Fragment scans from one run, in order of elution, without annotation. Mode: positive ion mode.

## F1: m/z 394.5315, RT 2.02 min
MZ;norm. int.
84.079;0.18
110.071;0.60
129.102;0.28
130.047;0.23
148.062;0.36
178.132;0.32
195.112;0.10
197.132;0.10
199.067;0.11
223.153;1.00
224.141;0.11
251.150;0.38
361.198;0.28
376.186;0.15

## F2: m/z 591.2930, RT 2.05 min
MZ;norm. int.
110.071;0.36
157.095;0.36
185.093;0.29
187.106;0.37
223.152;0.87
235.092;0.30
251.150;0.51
332.143;1.00
361.194;0.53
376.193;0.29
424.716;0.55
484.201;0.31
522.218;0.43
591.294;0.38

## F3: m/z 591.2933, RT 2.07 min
MZ;norm. int.
110.071;0.54
157.098;0.23
185.093;0.36
187.108;0.42
223.156;0.74
235.094;0.42
251.149;0.35
332.144;1.00
361.202;0.22
379.206;0.23
424.715;0.40
425.220;0.32
522.225;0.32
591.288;0.50

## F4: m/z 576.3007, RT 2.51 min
MZ;norm. int.
110.072;0.18
155.092;0.12
217.119;0.82
235.120;0.34
259.133;0.14
266.125;0.52
314.171;1.00
315.171;0.21
363.178;0.41
364.180;0.10
419.720;0.12
428.215;0.15
500.238;0.16
573.316;0.15

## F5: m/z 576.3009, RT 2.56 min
MZ;norm. int.
110.072;0.14
155.092;0.18
217.118;0.82
218.121;0.11
235.118;0.39
259.136;0.13
266.124;0.36
314.170;1.00
315.159;0.16
363.176;0.37
419.718;0.16
428.212;0.18
500.233;0.12
573.311;0.11

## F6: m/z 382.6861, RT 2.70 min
MZ;norm. int.
101.070;0.18
110.071;1.00
155.090;0.38
167.080;0.22
195.076;0.21
207.124;0.17
217.128;0.21
235.120;0.21
237.124;0.14
244.167;0.31
249.097;0.29
259.135;0.32
266.127;0.66
363.177;0.34

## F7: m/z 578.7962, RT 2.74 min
MZ;norm. int.
110.071;0.13
155.094;0.09
217.119;1.00
218.122;0.09
226.119;0.15
235.119;0.16
266.126;0.13
314.170;0.30
315.152;0.09
337.150;0.11
354.176;0.09
363.177;0.17
469.205;0.11
578.799;0.09

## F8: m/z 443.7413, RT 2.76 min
MZ;norm. int.
110.072;0.16
129.098;0.19
167.122;0.18
183.148;0.44
197.125;0.17
213.125;0.19
215.136;0.28
217.119;0.58
235.119;1.00
292.205;0.31
314.178;0.32
328.197;0.22
363.174;0.39
391.170;0.16

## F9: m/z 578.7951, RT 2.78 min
MZ;norm. int.
110.071;0.07
129.101;0.08
209.092;0.10
217.117;1.00
218.121;0.12
226.119;0.08
235.121;0.14
266.122;0.13
314.172;0.40
337.151;0.09
354.176;0.08
363.180;0.12
469.202;0.08
578.796;0.18

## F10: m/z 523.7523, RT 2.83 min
MZ;norm. int.
110.069;0.07
129.101;0.20
133.060;0.20
199.104;0.07
213.122;0.06
217.118;1.00
218.123;0.11
226.121;0.08
227.113;0.12
231.100;0.08
244.094;0.11
244.132;0.12
314.170;0.10
394.162;0.10

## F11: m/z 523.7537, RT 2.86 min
MZ;norm. int.
110.072;0.26
120.079;0.14
129.103;0.28
133.058;0.17
170.042;0.18
217.118;1.00
219.108;0.13
227.113;0.48
244.131;0.12
314.168;0.29
348.151;0.27
376.147;0.31
394.155;0.83
436.178;0.12

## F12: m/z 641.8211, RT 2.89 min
MZ;norm. int.
166.060;0.08
217.118;0.54
235.119;0.17
252.082;0.09
269.106;0.28
314.173;1.00
315.173;0.22
363.178;0.22
380.170;0.21
380.675;0.09
391.172;0.09
397.165;0.25
573.318;0.10
631.280;0.09

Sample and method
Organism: Staphylococcus aureus
Mass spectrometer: impact
Study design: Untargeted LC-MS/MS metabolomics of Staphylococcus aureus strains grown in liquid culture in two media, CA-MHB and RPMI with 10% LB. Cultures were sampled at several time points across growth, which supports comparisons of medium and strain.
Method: positive polarity, MS2
Strain: TCH1516
Time: 0.5 h
Medium: RPMI + 10% LB
Project: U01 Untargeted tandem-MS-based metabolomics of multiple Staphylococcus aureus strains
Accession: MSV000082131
